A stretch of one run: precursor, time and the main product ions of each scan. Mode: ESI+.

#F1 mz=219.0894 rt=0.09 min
# m/z,abundance
71.9508,6
98.9714,100
158.9865,33
159.0247,94

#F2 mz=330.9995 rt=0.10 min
# m/z,abundance
98.9807,24
98.9910,24
150.0244,7
174.9909,16
176.9929,20
254.9856,14
255.0037,14
314.1463,100
331.0040,65

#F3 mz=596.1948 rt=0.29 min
# m/z,abundance
73.0257,24
87.0402,17
89.0560,77
102.0637,16
124.0744,23
133.0792,100
146.0855,20
155.0925,17
177.1039,100
199.1157,24
221.1286,51
265.1543,20
309.1780,15
353.2023,16
547.3001,14
591.3447,15
594.4383,15
594.6183,22

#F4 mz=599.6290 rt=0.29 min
# m/z,abundance
73.0298,24
87.0456,16
89.0602,60
102.0684,13
124.0800,21
133.0858,100
146.0943,17
155.0979,16
175.0961,11
177.1118,78
199.1250,19
221.1383,46
243.1499,11
265.1670,18
309.1924,15
353.2203,14
596.9507,12
598.0449,19

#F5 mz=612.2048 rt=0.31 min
# m/z,abundance
73.0314,21
87.0461,15
89.0608,61
124.0806,22
133.0859,100
146.0943,16
168.1048,16
177.1115,65
199.1230,19
221.1381,49
243.1490,16
265.1668,17
353.2132,16
397.2432,19
609.5257,16
609.8099,14
610.6552,14
612.2025,41

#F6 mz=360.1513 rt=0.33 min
# m/z,abundance
69.0318,15
85.0252,44
97.0246,18
99.0393,5
115.0333,7
127.0330,100
145.0429,95
163.0530,66
180.0786,13
198.0880,10
259.0703,12
289.0791,21
307.0894,10
325.0991,47
343.1088,17

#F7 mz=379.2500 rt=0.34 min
# m/z,abundance
73.0296,6
89.0602,34
124.0813,4
133.0852,41
155.0984,9
177.1105,25
199.1239,7
221.1379,16
243.1515,7
265.1629,7
340.2073,4
362.2222,100
362.7228,5
370.7342,90
371.2352,8
379.2473,63

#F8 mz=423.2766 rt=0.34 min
# m/z,abundance
89.0602,6
133.0857,8
177.1122,5
185.0409,5
203.0517,13
365.1059,100
406.2486,14
414.7619,22
423.2726,10

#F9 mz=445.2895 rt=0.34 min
# m/z,abundance
73.0295,5
89.0598,22
133.0851,29
177.1117,18
199.1259,9
221.1384,14
243.1501,6
265.1600,7
397.2476,5
428.2602,50
436.7736,100
437.2709,4
445.2867,92

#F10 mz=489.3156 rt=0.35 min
# m/z,abundance
89.0607,18
112.8942,22
133.0852,20
136.9391,17
177.1135,20
210.8692,9
221.1366,7
234.9154,13
292.8769,30
308.8513,16
332.9080,8
368.0036,13
440.1678,14
456.2133,7
461.1310,7
472.2853,22
480.8000,55
489.3137,100

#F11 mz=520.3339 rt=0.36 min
# m/z,abundance
89.0603,5
133.0846,7
177.1130,6
265.1631,2
415.2473,2
421.9309,2
422.1927,4
459.2723,2
503.3048,50
520.3303,100

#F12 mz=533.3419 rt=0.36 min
# m/z,abundance
89.0606,9
112.8945,4
114.8961,5
133.0839,10
177.1119,7
236.9133,6
292.8761,7
295.6960,6
335.1057,3
336.8741,5
381.0802,23
383.0882,7
397.2531,4
434.8420,7
435.2159,7
524.8254,36
531.5584,6
533.3401,100

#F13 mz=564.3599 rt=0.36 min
# m/z,abundance
89.0608,4
133.0861,7
177.1110,4
221.1364,2
466.2159,5
504.0392,3
547.3289,44
564.3568,100

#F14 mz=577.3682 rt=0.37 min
# m/z,abundance
133.0877,5
136.9400,27
166.9488,7
234.9176,19
256.9777,5
381.0792,22
419.0329,100
517.0115,81
517.1494,7
528.2257,6
568.8537,14
575.4534,4
577.3653,41

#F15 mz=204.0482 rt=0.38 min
# m/z,abundance
77.0365,4
78.0431,10
103.0494,15
104.0572,49
167.0081,6
187.0136,100

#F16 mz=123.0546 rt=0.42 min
# m/z,abundance
53.0423,8
78.0355,15
80.0511,41
96.0455,3
106.0285,3
123.0560,100

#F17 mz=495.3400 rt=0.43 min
# m/z,abundance
89.0611,17
133.0852,25
147.0805,7
177.1115,17
191.1055,5
221.1379,10
239.1472,6
283.1776,14
327.1997,13
371.2280,9
397.2405,5
415.2544,11
430.7645,5
459.2851,12
476.3070,8
478.3134,22
486.8253,73
495.3402,100

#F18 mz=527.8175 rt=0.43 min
# m/z,abundance
89.0607,6
133.0860,9
177.1118,7
240.1144,3
262.1281,4
277.1049,4
284.1463,3
321.1339,8
356.2046,3
365.1570,11
397.2414,3
409.1833,9
453.2075,16
497.2370,17
511.2275,6
519.3057,36
519.8060,3
527.8178,100

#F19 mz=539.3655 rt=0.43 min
# m/z,abundance
89.0613,11
133.0856,19
147.0798,4
177.1113,15
221.1390,8
259.2061,4
283.1707,4
327.2002,7
371.2249,6
441.1869,8
459.2793,6
490.2223,4
503.3028,5
520.3364,6
522.3420,7
530.8527,51
531.3547,5
539.3654,100

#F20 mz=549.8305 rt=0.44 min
# m/z,abundance
89.0602,4
133.0860,7
177.1132,5
240.1144,4
262.1275,4
265.1648,2
277.1026,2
284.1432,3
309.1913,2
321.1349,7
365.1585,7
409.1859,8
453.2069,6
497.2363,12
511.2240,2
541.2603,14
541.3181,27
549.8296,100

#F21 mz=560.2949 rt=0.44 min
# m/z,abundance
117.0171,1
121.0651,1
133.0860,1
147.0748,1
161.0438,1
165.0957,1
205.0675,1
233.1884,1
277.2138,1
335.2242,1
431.1859,2
511.2485,1
543.3332,1
558.5105,1
560.2956,100

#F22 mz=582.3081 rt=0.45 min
# m/z,abundance
510.2855,1
538.2924,1
582.3061,100

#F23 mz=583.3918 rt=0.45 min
# m/z,abundance
89.0596,5
133.0858,11
177.1113,10
221.1376,5
371.2264,3
388.2533,4
415.2517,3
432.2711,3
459.2841,5
485.2123,23
503.3145,3
511.2907,3
547.3398,3
564.3687,3
566.3723,4
574.8781,30
575.3790,6
583.3903,100

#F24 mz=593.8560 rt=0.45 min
# m/z,abundance
89.0616,3
133.0843,4
177.1124,6
262.1302,3
306.1594,2
309.1856,3
321.1355,3
353.2133,3
365.1561,4
409.1820,9
453.2109,7
497.2379,5
541.2569,9
555.2581,4
577.3694,2
585.2911,12
585.3397,21
593.8560,100

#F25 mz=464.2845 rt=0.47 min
# m/z,abundance
89.0597,3
121.0646,6
133.0870,6
165.0893,6
177.1133,3
209.1147,3
221.1347,2
341.1996,2
403.2262,2
429.2506,2
447.2557,37
464.2825,100

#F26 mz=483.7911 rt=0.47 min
# m/z,abundance
57.0740,4
89.0610,7
133.0863,8
177.1141,9
221.1388,5
240.1213,6
277.1026,11
284.1466,5
321.1322,5
334.1933,8
353.2209,5
365.1527,7
409.1779,15
453.2136,23
467.1976,7
475.2784,68
477.9850,5
483.7892,100

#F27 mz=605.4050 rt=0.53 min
# m/z,abundance
89.0609,4
133.0856,7
177.1122,5
221.1388,2
233.1882,2
265.1624,2
277.2168,3
371.2307,2
388.2583,2
415.2506,2
432.2890,2
459.2762,2
540.8199,2
547.3286,3
564.3524,2
588.3739,2
596.8901,19
605.4012,100

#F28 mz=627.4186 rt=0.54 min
# m/z,abundance
89.0608,4
133.0859,8
147.0798,2
175.0951,2
177.1112,6
221.1359,3
233.1907,3
265.1642,2
277.2166,3
353.2155,2
415.2511,2
476.3089,2
503.3043,2
564.3545,3
608.3853,3
618.9048,21
619.4083,2
627.4167,100

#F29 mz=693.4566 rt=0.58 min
# m/z,abundance
89.0609,21
133.0857,51
177.1113,36
205.0690,10
221.1382,23
277.2151,15
278.2197,18
459.2785,11
520.3302,17
564.2589,12
564.3575,17
608.3777,14
635.3837,14
649.4421,11
652.4095,20
676.3986,25
684.9433,100
685.4372,16

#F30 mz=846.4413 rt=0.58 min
# m/z,abundance
119.0857,12
281.1384,6
415.2114,100
432.2375,44
846.4374,42

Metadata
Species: Rattus norvegicus
Sample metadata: strain: low capacity runner (LCR); method: positive mode; material: isolated skeletal muscle mitochondria (gastrocnemius); treatment: rest (no exercise)
Data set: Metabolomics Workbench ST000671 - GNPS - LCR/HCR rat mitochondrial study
